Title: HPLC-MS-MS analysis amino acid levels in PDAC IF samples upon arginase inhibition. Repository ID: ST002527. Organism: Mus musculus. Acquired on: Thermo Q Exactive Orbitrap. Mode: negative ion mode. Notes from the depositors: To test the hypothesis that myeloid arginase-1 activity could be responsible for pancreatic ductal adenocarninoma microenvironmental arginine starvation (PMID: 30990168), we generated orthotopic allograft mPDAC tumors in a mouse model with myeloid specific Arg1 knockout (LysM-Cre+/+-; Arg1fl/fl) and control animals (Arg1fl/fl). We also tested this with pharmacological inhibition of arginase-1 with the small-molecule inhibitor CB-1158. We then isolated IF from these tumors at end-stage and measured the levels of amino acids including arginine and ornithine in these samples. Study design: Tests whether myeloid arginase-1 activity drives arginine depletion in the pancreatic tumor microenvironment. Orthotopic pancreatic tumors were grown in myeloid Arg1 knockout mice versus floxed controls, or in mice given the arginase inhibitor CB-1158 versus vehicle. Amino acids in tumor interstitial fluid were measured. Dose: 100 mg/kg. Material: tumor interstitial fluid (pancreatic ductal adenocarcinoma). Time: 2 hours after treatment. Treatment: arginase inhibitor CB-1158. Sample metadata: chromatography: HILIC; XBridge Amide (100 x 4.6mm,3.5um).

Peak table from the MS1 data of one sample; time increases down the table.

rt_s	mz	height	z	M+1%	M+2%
217	235.1376	3.4e5	-	-	-
217	315.2095	3.3e5	-	-	-
217	341.2067	2.8e5	-	-	-
217	363.2099	2.7e5	-	-	-
217	417.2683	2.5e5	-	-	-
217	439.2826	2.5e5	-	-	-
217	463.3279	2.4e5	-	-	-
217	94.9251	2.3e5	-	-	-
217	110.8991	2.2e5	-	-	-
217	255.6604	2.0e5	-	-	-
217	126.9051	2.0e5	-	-	-
217	423.1391	1.9e5	-	-	-
217	317.2255	1.9e5	-	-	-
217	377.2374	1.8e5	-	-	-
217	134.8653	1.8e5	-	-	-
217	80.3727	1.6e5	-	-	-
217	230.9972	1.2e5	-	-	-
217	187.0978	9.7e4	-	-	-
217	66.7087	9.6e4	-	-	-
217	64.0606	9.5e4	-	-	-
218	351.2210	7.6e5	-	-	-
218	299.2017	6.0e5	-	-	-
218	465.1685	2.7e5	-	-	-
218	92.9280	2.6e5	-	-	-
218	431.2207	2.1e5	-	-	-
218	120.0699	1.3e5	-	-	-
220	162.0562	8.4e5	-	-	-
220	345.2441	8.1e5	1	22	-
220	239.2016	4.2e5	-	-	-
220	255.3403	3.5e5	-	-	-
220	255.3862	3.1e5	-	-	-
220	383.2366	2.9e5	-	-	-
220	381.2222	2.2e5	-	-	-
220	327.1349	1.6e5	-	-	-
220	155.0716	1.5e5	-	-	-
220	273.1529	1.5e5	-	-	-
220	173.0043	1.4e5	-	-	-
220	301.2388	1.3e5	-	-	-
220	265.2174	1.3e5	-	-	-
220	237.1860	9.0e4	-	-	-
221	379.2054	6.4e5	1	30	26
221	135.8949	3.3e5	-	-	-
221	307.2042	2.8e5	-	-	-
221	193.0871	2.7e5	-	-	-
221	221.1219	2.5e5	-	-	-
221	461.1814	1.4e5	-	-	-
221	280.1689	1.3e5	-	-	-
221	325.2749	1.2e5	-	-	-
221	213.9641	1.2e5	-	-	-
221	130.9574	1.1e5	-	-	-
221	241.0308	1.0e5	-	-	-
221	159.0566	9.9e4	-	-	-
221	158.0614	9.1e4	-	-	-
221	287.2235	8.8e4	-	-	-
223	323.2593	6.3e5	1	19	-
223	165.0195	4.2e5	-	-	-
223	136.0405	3.7e5	-	-	-
223	164.0719	3.4e5	-	-	-
223	247.1703	3.0e5	-	-	-
223	407.0074	2.6e5	-	-	-
223	417.2066	1.9e5	-	-	-
223	156.9125	1.8e5	-	-	-
223	299.0260	1.5e5	-	-	-
223	357.2199	1.4e5	-	-	-
223	333.1924	1.3e5	-	-	-
223	166.0406	9.8e4	-	-	-
223	287.1503	9.7e4	-	-	-
223	333.2208	9.5e4	-	-	-
223	169.0873	6.1e4	-	-	-
224	213.1862	4.4e5	-	-	-
224	431.0511	1.9e5	-	-	-
224	430.0144	1.9e5	-	-	-
224	138.0198	1.6e5	-	-	-
224	121.9997	1.0e5	-	-	-
225	143.0717	1.0e5	-	-	-
225	235.1709	9.2e4	-	-	-
225	206.1632	7.1e4	-	-	-
225	421.2725	6.1e4	-	-	-
225	150.0021	5.0e4	-	-	-
227	400.0034	6.7e5	1	14	-
227	317.2130	4.7e5	1	24	-
227	405.2290	4.5e5	1	19	-
227	151.0402	4.2e5	1	9	-
227	211.1706	2.3e5	-	-	-
227	307.2282	2.0e5	-	-	-
227	344.1545	1.8e5	-	-	-
227	162.9031	1.1e5	-	-	-
227	167.8778	9.6e4	-	-	-
227	321.1466	7.1e4	-	-	-
227	219.1061	7.1e4	-	-	-
227	447.3492	6.9e4	-	-	-
227	311.1506	6.7e4	-	-	-
227	113.0609	6.6e4	-	-	-
227	169.8776	6.0e4	-	-	-
227	393.2420	5.6e4	-	-	-
227	164.0356	5.6e4	-	-	-
228	237.1498	5.0e5	1	17	-
228	221.1548	4.9e5	1	12	-
228	339.1453	4.0e5	1	21	-
228	331.2049	2.5e5	-	-	-
228	188.0025	2.4e5	-	-	-
228	245.1397	2.0e5	-	-	-
228	171.1028	2.0e5	-	-	-
228	274.2029	9.1e4	-	-	-
228	445.3321	7.3e4	-	-	-
228	449.3637	7.3e4	-	-	-
228	96.0092	4.3e4	-	-	-
230	177.1650	1.5e5	-	-	-
230	249.1494	1.4e5	-	-	-
230	128.0530	1.0e5	-	-	-
230	473.3638	7.5e4	-	-	-
230	164.9001	7.0e4	-	-	-
230	404.0165	5.1e4	-	-	-
230	136.0167	5.0e4	-	-	-
230	148.0439	3.1e4	-	-	-
231	376.9967	4.8e5	1	13	33
231	265.1459	4.0e5	-	-	-
231	249.0327	1.0e5	-	-	-
231	417.6404	8.0e4	-	-	-
231	79.9569	7.3e4	-	-	-
231	209.1549	7.1e4	-	-	-
231	121.0392	4.9e4	-	-	-
231	146.0249	4.9e4	-	-	-
231	186.0773	4.5e4	-	-	-
231	135.0201	3.9e4	-	-	-
233	239.9974	2.2e5	-	-	-
233	68.9958	1.1e5	-	-	-
233	455.0133	6.4e4	-	-	-
233	193.0909	5.7e4	-	-	-
233	225.1499	4.8e4	-	-	-
234	291.1452	2.0e5	1	15	-
234	185.1549	1.4e5	-	-	-
234	158.9118	8.1e4	-	-	-
234	333.2019	6.5e4	-	-	-
234	329.1892	5.8e4	-	-	-
234	332.2082	5.6e4	-	-	-
236	123.0453	6.0e5	1	8	-
236	335.2232	5.9e5	1	23	-
236	116.9072	2.6e5	-	-	-
236	281.2125	2.4e5	-	-	-
236	118.9042	2.4e5	-	-	-
236	417.1564	2.1e5	1	24	-
236	160.8971	1.9e5	-	-	-
236	281.1162	1.2e5	-	-	-
236	453.1326	1.0e5	-	-	-
236	477.1766	7.8e4	-	-	-
236	371.1996	7.3e4	-	-	-
236	329.1145	6.1e4	-	-	-
236	303.1732	5.1e4	-	-	-
236	207.1392	4.4e4	-	-	-
236	271.1089	4.0e4	-	-	-
236	174.0563	3.6e4	-	-	-
236	219.1392	3.5e4	-	-	-
236	421.3336	3.2e4	-	-	-
238	243.1967	8.1e5	1	15	-
238	359.2233	3.8e5	1	24	-
238	315.1733	2.3e5	-	-	-
238	257.1760	1.5e5	-	-	-
238	120.9013	8.9e4	-	-	-
238	317.1706	7.8e4	-	-	-
238	164.8911	6.4e4	-	-	-
238	313.1814	5.6e4	-	-	-
238	175.1493	5.0e4	-	-	-
238	307.2043	4.8e4	-	-	-
238	231.1240	4.3e4	-	-	-
238	261.1863	4.1e4	-	-	-
239	447.1349	7.0e5	1	24	-
239	361.2390	3.3e5	1	23	-
239	118.0412	2.6e5	-	-	-
239	191.0464	2.3e5	-	-	-
239	277.1581	1.2e5	-	-	-
239	377.1744	1.0e5	-	-	-
239	417.2851	6.8e4	-	-	-
239	381.1842	3.7e4	-	-	-
240	171.1393	7.3e5	1	9	-
240	293.1760	4.5e5	1	16	-
240	183.1392	2.8e5	-	-	-
240	149.1337	2.3e5	-	-	-
240	269.1395	1.7e5	-	-	-
240	337.1428	1.4e5	-	-	-
240	468.9321	1.0e5	-	-	-
240	157.8721	6.0e4	-	-	-
240	277.1300	5.4e4	-	-	-
240	227.1289	4.8e4	-	-	-
242	193.1235	7.7e5	1	14	-
242	311.2230	6.0e5	1	22	-
242	163.1130	4.2e5	-	-	-
242	279.1240	2.6e5	-	-	-
242	209.1185	2.3e5	-	-	-
242	360.7150	2.1e5	-	-	-
242	162.8942	1.8e5	-	-	-
242	362.7149	1.7e5	-	-	-
242	375.2185	1.1e5	-	-	-
242	165.1286	7.1e4	-	-	-
242	195.0665	5.2e4	-	-	-
242	154.0512	4.7e4	-	-	-
242	197.0933	4.1e4	-	-	-
242	139.0514	3.7e4	-	-	-
243	265.1809	3.6e5	1	22	-
243	157.0871	3.6e5	-	-	-
